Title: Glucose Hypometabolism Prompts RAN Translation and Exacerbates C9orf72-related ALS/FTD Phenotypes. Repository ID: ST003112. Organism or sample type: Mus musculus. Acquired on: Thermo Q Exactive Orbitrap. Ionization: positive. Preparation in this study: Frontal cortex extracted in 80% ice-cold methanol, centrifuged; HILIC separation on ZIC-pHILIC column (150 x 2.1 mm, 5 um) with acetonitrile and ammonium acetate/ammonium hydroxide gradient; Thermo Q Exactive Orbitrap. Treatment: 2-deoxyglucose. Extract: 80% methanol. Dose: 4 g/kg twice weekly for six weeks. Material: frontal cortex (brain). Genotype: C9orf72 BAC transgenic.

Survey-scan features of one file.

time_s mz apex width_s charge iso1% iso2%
334 196.096 3.3e5 15 1 11 -
334 381.161 2.4e5 9 - - -
334 253.127 2.3e5 13 - - -
334 371.166 8.1e4 10 - - -
334 153.065 5.5e4 82 - - -
335 270.153 3.8e5 13 1 12 -
335 136.021 7.5e4 69 - - -
335 144.927 6.6e4 30 - - -
335 199.107 3.5e4 9 - - -
336 222.004 1.4e5 48 - - -
336 155.092 1.4e5 6 - - -
336 275.109 9.8e4 13 - - -
336 154.097 6.8e4 15 - - -
336 274.164 4.3e4 11 - - -
337 270.169 4.7e5 19 1 19 -
337 314.090 5.2e4 15 - - -
337 759.219 4.6e4 87 - - -
337 253.179 3.7e4 48 - - -
337 253.117 3.6e4 9 - - -
339 186.091 1.2e5 22 - - -
339 115.086 1.1e5 20 - - -
339 179.117 5.5e4 15 - - -
339 217.106 5.0e4 42 - - -
340 114.060 1.8e5 17 - - -
340 146.111 1.4e5 8 - - -
340 87.044 1.1e5 18 - - -
340 129.102 7.3e4 37 - - -
340 188.128 7.0e4 24 - - -
340 271.092 7.0e4 12 - - -
340 254.174 6.9e4 35 - - -
340 170.117 6.2e4 21 - - -
340 179.125 6.2e4 19 - - -
341 155.092 2.7e5 13 - - -
341 165.050 2.0e5 55 - - -
341 114.058 1.1e5 9 - - -
341 114.078 8.3e4 14 - - -
341 185.021 6.6e4 52 - - -
341 253.060 6.1e4 13 - - -
341 146.109 4.1e4 19 - - -
343 249.106 4.5e5 10 1 8 -
343 152.022 2.7e5 13 - - -
343 210.133 2.4e5 18 - - -
343 86.071 1.4e5 14 - - -
343 294.036 5.3e4 10 - - -
343 262.981 4.8e4 23 - - -
343 118.065 3.6e4 38 - - -
344 228.121 5.8e5 13 - - -
344 178.122 4.4e5 27 - - -
344 170.096 3.3e5 23 1 14 -
344 289.046 9.0e4 12 - - -
344 173.116 4.6e4 17 - - -
344 219.012 4.6e4 17 - - -
344 243.144 4.1e4 10 - - -
344 301.186 3.7e4 6 - - -
344 440.069 3.6e4 13 - - -
345 177.074 2.7e5 15 - - -
345 233.149 8.7e4 18 - - -
345 203.138 8.3e4 14 - - -
345 158.030 7.4e4 13 - - -
345 760.216 4.4e4 76 - - -
346 114.069 5.1e5 13 1 13 66
346 227.133 1.2e5 12 - - -
346 279.130 1.1e5 14 - - -
346 217.014 9.5e4 15 - - -
346 163.123 9.2e4 28 - - -
346 227.139 7.3e4 14 - - -
346 248.163 5.1e4 34 - - -
346 327.169 4.3e4 10 - - -
346 218.050 3.8e4 10 - - -
346 211.126 3.6e4 6 - - -
348 150.091 4.6e5 18 - - -
348 148.042 1.4e5 9 - - -
348 204.994 7.9e4 56 - - -
348 176.037 5.5e4 14 - - -
348 162.008 3.8e4 37 - - -
349 166.072 4.5e5 17 - - -
349 114.071 4.4e5 14 - - -
349 130.122 3.5e5 22 - - -
349 114.072 1.7e5 6 - - -
349 198.168 5.6e4 88 - - -
349 188.106 4.3e4 23 - - -
349 684.200 3.7e4 81 - - -
350 283.074 1.2e5 14 - - -
350 208.990 4.0e4 47 - - -
350 191.163 4.0e4 59 - - -
352 137.070 5.6e4 39 - - -
353 103.131 6.2e5 17 1 3 -
353 208.096 7.5e4 10 - - -
353 102.131 5.4e4 15 - - -
354 159.091 3.7e4 14 - - -
355 366.151 1.8e5 9 - - -
355 308.196 1.3e5 15 - - -
355 148.112 1.1e5 24 - - -
355 200.106 5.2e4 33 - - -
355 381.161 4.0e4 10 - - -
355 311.021 3.7e4 14 - - -
357 126.091 9.8e4 35 - - -
357 534.116 9.3e4 10 - - -
357 325.153 7.0e4 10 - - -
357 339.140 6.5e4 8 - - -
357 294.143 4.7e4 14 - - -
357 153.138 4.5e4 20 - - -
357 253.092 3.8e4 13 - - -
358 186.098 1.3e5 11 - - -
358 169.097 9.6e4 16 - - -
358 275.074 9.6e4 13 - - -
358 268.088 5.6e4 19 - - -
358 170.092 4.2e4 16 - - -
359 289.039 2.4e5 16 - - -
359 148.096 1.9e5 19 - - -
359 216.170 1.5e5 13 1 15 -
359 323.137 1.1e5 9 - - -
359 134.081 6.7e4 13 - - -
359 311.145 6.6e4 10 - - -
359 229.096 4.6e4 15 - - -
359 181.052 4.4e4 11 - - -
359 326.145 4.4e4 11 - - -
359 305.013 4.3e4 16 - - -
359 117.065 4.2e4 23 - - -
359 293.185 4.0e4 18 - - -
360 144.982 5.0e5 44 1 6 44
360 143.081 2.4e5 14 - - -
360 479.110 1.3e5 11 1 19 22
360 148.061 1.1e5 13 - - -
360 384.070 9.5e4 16 - - -
360 268.118 5.4e4 19 - - -
360 371.031 4.6e4 8 - - -
360 113.034 4.0e4 19 - - -
360 196.107 3.7e4 9 - - -
360 555.090 3.5e4 11 - - -
362 268.131 2.9e5 10 - - -
362 208.093 2.5e5 11 - - -
362 210.079 2.2e5 9 - - -
362 138.054 1.6e5 15 - - -
362 493.279 1.6e5 29 1 29 -
362 250.050 1.5e5 13 - - -
362 459.013 1.3e5 9 - - -
362 226.081 1.1e5 11 - - -
362 479.190 1.1e5 10 - - -
362 477.174 8.0e4 9 - - -
362 255.133 7.5e4 11 - - -
362 270.147 7.3e4 19 - - -
362 299.106 5.3e4 9 - - -
362 210.024 5.3e4 11 - - -
362 533.109 4.9e4 9 - - -
362 245.076 4.9e4 9 - - -
362 268.091 4.7e4 9 - - -
362 239.138 4.5e4 18 - - -
362 362.117 4.2e4 9 - - -
362 160.096 3.9e4 25 - - -
362 343.043 3.7e4 11 - - -
362 316.186 3.6e4 18 - - -
363 189.123 4.1e5 18 1 9 -
363 213.070 1.9e5 10 - - -
363 362.206 1.2e5 15 - - -
363 232.061 9.2e4 9 - - -
363 343.143 5.9e4 11 - - -
363 325.016 4.5e4 16 - - -
363 154.122 4.1e4 56 - - -
363 175.118 3.8e4 16 - - -
364 382.120 1.4e5 13 - - -
364 118.097 9.5e4 11 - - -
364 190.107 8.4e4 19 - - -
364 103.086 7.2e4 24 - - -
364 172.096 5.0e4 27 - - -
364 400.242 4.1e4 31 - - -
364 771.159 3.8e4 8 - - -
366 247.110 2.4e5 11 - - -
366 368.136 8.5e4 10 - - -
366 372.124 6.7e4 9 - - -
366 174.112 6.4e4 18 - - -
366 176.128 6.4e4 14 - - -
366 244.132 5.4e4 19 - - -
366 357.212 4.7e4 14 - - -
366 285.127 4.5e4 8 - - -
366 215.124 4.2e4 10 - - -
366 123.091 4.1e4 87 - - -
366 283.100 4.0e4 10 - - -
367 298.113 3.3e5 10 - - -
367 215.069 1.0e5 10 - - -
367 189.073 7.1e4 10 - - -
367 170.081 4.4e4 28 - - -
367 234.133 3.7e4 43 - - -
368 255.080 2.5e5 13 - - -
368 204.122 8.4e4 10 - - -
368 132.065 7.8e4 14 - - -
368 404.141 7.5e4 9 - - -
368 320.095 7.3e4 13 - - -
368 160.042 7.1e4 11 - - -
368 286.088 5.9e4 14 - - -
368 559.097 5.1e4 6 - - -
368 297.127 4.3e4 9 - - -
368 315.101 3.6e4 5 - - -
368 370.120 3.5e4 5 - - -
369 310.146 4.4e5 8 1 11 -
369 215.138 3.4e5 13 1 14 -
369 143.092 2.7e5 10 - - -
369 309.150 2.4e5 8 - - -
369 219.133 1.9e5 24 - - -
369 241.101 1.5e5 15 - - -
369 210.113 1.4e5 10 - - -
369 314.087 1.3e5 9 - - -
369 334.142 9.7e4 11 - - -
369 206.077 9.5e4 57 - - -
369 313.090 7.0e4 9 - - -
369 351.173 5.9e4 8 - - -
369 89.071 5.8e4 14 - - -
369 219.119 5.8e4 9 - - -
369 129.138 5.7e4 59 - - -
369 176.164 5.6e4 18 - - -
369 146.067 5.5e4 18 - - -
369 285.100 4.3e4 8 - - -
369 410.179 4.3e4 6 - - -
369 128.081 4.2e4 21 - - -
369 469.173 3.8e4 10 - - -
371 210.148 5.5e5 39 - - -
371 121.039 4.7e5 8 1 7 -
371 209.077 2.4e5 8 - - -
371 239.101 1.6e5 8 - - -
371 232.048 1.2e5 11 - - -
371 186.123 1.2e5 92 - - -
371 167.125 1.1e5 34 - - -
371 231.169 8.8e4 10 - - -
371 167.081 8.5e4 74 - - -
371 233.098 7.3e4 11 - - -
371 174.091 6.8e4 23 - - -
371 310.175 6.4e4 19 - - -
371 269.160 5.9e4 15 - - -
371 414.119 5.4e4 9 - - -
371 427.081 5.2e4 8 - - -
371 191.022 4.9e4 9 - - -
371 293.120 4.8e4 8 - - -
371 209.117 4.8e4 5 - - -
371 304.174 4.1e4 82 - - -
371 193.087 3.8e4 9 - - -
371 263.102 3.8e4 6 - - -
371 103.063 3.7e4 10 - - -
372 137.039 3.2e5 12 - - -
372 88.075 3.0e5 16 - - -
372 250.104 2.9e5 10 1 9 -
372 313.186 1.6e5 10 - - -
372 222.148 1.1e5 43 - - -
372 137.038 9.9e4 16 - - -
372 405.099 9.5e4 9 - - -
372 159.020 8.3e4 12 - - -
372 146.153 8.1e4 35 - - -
372 168.065 6.7e4 55 - - -
372 252.144 5.9e4 20 - - -
372 336.071 5.5e4 15 - - -
372 253.117 4.6e4 14 - - -
372 197.103 4.5e4 10 - - -
372 193.100 4.2e4 9 - - -
372 127.050 4.1e4 73 - - -
372 307.150 3.8e4 11 - - -
372 282.118 3.8e4 15 - - -
373 164.106 2.8e5 21 - - -
373 276.179 2.8e5 10 1 17 -
373 126.066 1.2e5 13 - - -
373 137.064 8.2e4 6 - - -
373 142.086 6.8e4 54 - - -
373 200.127 5.1e4 11 - - -
373 242.052 3.9e4 25 - - -
374 137.041 4.3e5 9 - - -
374 180.101 2.0e5 20 - - -
374 179.075 1.0e5 14 - - -
374 259.164 9.2e4 12 - - -
374 209.101 6.7e4 11 - - -
374 286.175 6.1e4 19 - - -
374 137.036 5.6e4 21 - - -
374 119.035 5.4e4 12 - - -
374 226.128 4.5e4 9 - - -
374 112.039 4.2e4 40 - - -
376 201.051 8.2e4 17 - - -
376 294.180 4.6e4 16 - - -
376 159.018 4.5e4 5 - - -
377 160.024 2.0e5 19 - - -
377 276.039 1.9e5 16 - - -
377 159.021 1.1e5 14 - - -
377 160.061 6.8e4 15 - - -
377 280.128 4.5e4 21 - - -
378 154.072 3.9e5 14 - - -
378 99.055 1.5e5 15 - - -
378 296.062 1.2e5 14 - - -
378 211.151 6.9e4 42 - - -
378 567.141 6.0e4 10 - - -
379 311.039 4.9e5 16 1 12 9
379 231.083 1.9e5 11 - - -
379 317.047 1.7e5 14 - - -
379 208.132 1.4e5 33 - - -
379 186.091 9.3e4 18 - - -
379 370.114 6.5e4 11 - - -
379 223.107 5.7e4 11 - - -
379 360.075 5.2e4 7 - - -
379 447.068 4.5e4 6 - - -
379 235.013 4.5e4 16 - - -
379 189.101 3.5e4 20 - - -
379 134.060 3.5e4 24 - - -
381 137.050 3.0e5 15 - - -
381 165.102 2.9e5 16 1 10 -
381 371.051 2.2e5 11 - - -
381 137.052 1.4e5 16 - - -
381 175.998 8.2e4 14 - - -
381 292.056 8.1e4 9 - - -
381 137.003 4.5e4 11 - - -
381 352.056 4.3e4 7 - - -
381 190.143 3.6e4 15 - - -
382 122.096 4.9e5 23 1 10 -
382 224.038 1.6e5 11 - - -
382 185.107 8.4e4 18 - - -
382 159.033 6.7e4 19 - - -
382 159.036 4.0e4 15 - - -
382 453.085 3.9e4 11 - - -
382 167.117 3.7e4 30 - - -
383 181.009 5.5e5 18 1 5 -
383 196.983 1.3e5 16 - - -
383 222.035 1.1e5 16 - - -
383 393.032 5.6e4 13 - - -
383 277.136 5.3e4 11 - - -
383 197.045 3.6e4 6 - - -
384 295.046 1.2e5 15 - - -
384 159.042 9.6e4 9 - - -
384 84.081 9.5e4 39 - - -
384 299.117 8.9e4 13 - - -
384 184.056 7.5e4 19 - - -
384 339.029 7.1e4 15 - - -
384 176.532 6.4e4 9 - - -
384 159.007 5.4e4 18 - - -
384 225.082 4.9e4 24 - - -
384 247.096 4.6e4 38 - - -
384 279.169 4.1e4 11 - - -
386 241.060 6.1e5 19 - - -
386 260.066 2.2e5 14 - - -
386 203.062 7.0e4 14 - - -
386 202.991 6.8e4 11 - - -
386 317.016 5.1e4 11 - - -
386 260.055 4.3e4 18 - - -
386 137.107 4.0e4 75 - - -
387 219.039 3.1e5 14 - - -
387 149.107 1.6e5 19 - - -
387 176.139 1.0e5 20 - - -
387 240.133 9.2e4 9 - - -
387 168.545 7.3e4 8 - - -
387 149.539 6.9e4 8 - - -
387 250.079 6.1e4 12 - - -
387 244.088 3.8e4 13 - - -
388 182.026 4.3e5 14 1 8 4
388 121.039 2.8e5 8 - - -
388 130.542 2.6e5 8 - - -
388 139.097 2.5e5 20 - - -
388 240.079 1.7e5 12 - - -
388 132.050 1.5e5 9 - - -
388 111.536 1.3e5 9 - - -
388 228.097 9.6e4 20 - - -
388 200.045 9.5e4 9 - - -
388 141.552 9.4e4 8 - - -
388 122.547 9.1e4 10 - - -
388 286.150 8.6e4 14 - - -
388 181.039 8.0e4 22 - - -
388 222.129 6.0e4 14 - - -
388 102.034 4.7e4 10 - - -
388 140.045 3.7e4 8 - - -
389 242.063 5.6e4 19 - - -
389 241.010 3.6e4 9 - - -
391 202.154 3.6e5 10 1 10 -
391 128.953 8.1e4 13 - - -
391 231.133 3.7e4 22 - - -
393 249.071 3.6e4 12 - - -
395 140.070 1.6e5 15 - - -
395 137.070 6.8e4 28 - - -
395 94.065 3.5e4 56 - - -
396 120.101 1.0e5 13 - - -
396 174.112 4.4e4 19 - - -
396 202.085 3.6e4 15 - - -
397 232.151 1.5e5 10 - - -
397 332.118 1.2e5 10 - - -
397 230.093 7.3e4 25 - - -
397 244.111 5.3e4 15 - - -
397 150.077 4.3e4 14 - - -
397 154.061 3.9e4 11 - - -
398 243.169 3.7e5 11 1 16 -
398 118.065 3.4e5 6 - - -
398 166.091 2.4e5 12 - - -
398 190.129 2.1e5 8 - - -
398 397.109 6.0e4 9 - - -
398 369.170 5.9e4 9 - - -
398 106.045 4.6e4 18 - - -
398 264.053 4.3e4 9 - - -
398 216.108 4.1e4 8 - - -
398 109.076 3.9e4 36 - - -
398 169.133 3.7e4 66 - - -
398 115.123 3.7e4 29 - - -
400 212.054 5.9e5 9 1 7 9
400 176.106 3.1e5 23 1 14 -
400 210.049 2.9e5 14 - - -
400 212.075 2.5e5 10 - - -
400 189.123 2.5e5 13 - - -
400 401.249 2.0e5 10 1 17 -
400 103.054 1.7e5 12 - - -
400 160.133 1.5e5 15 - - -
400 197.077 1.0e5 10 - - -
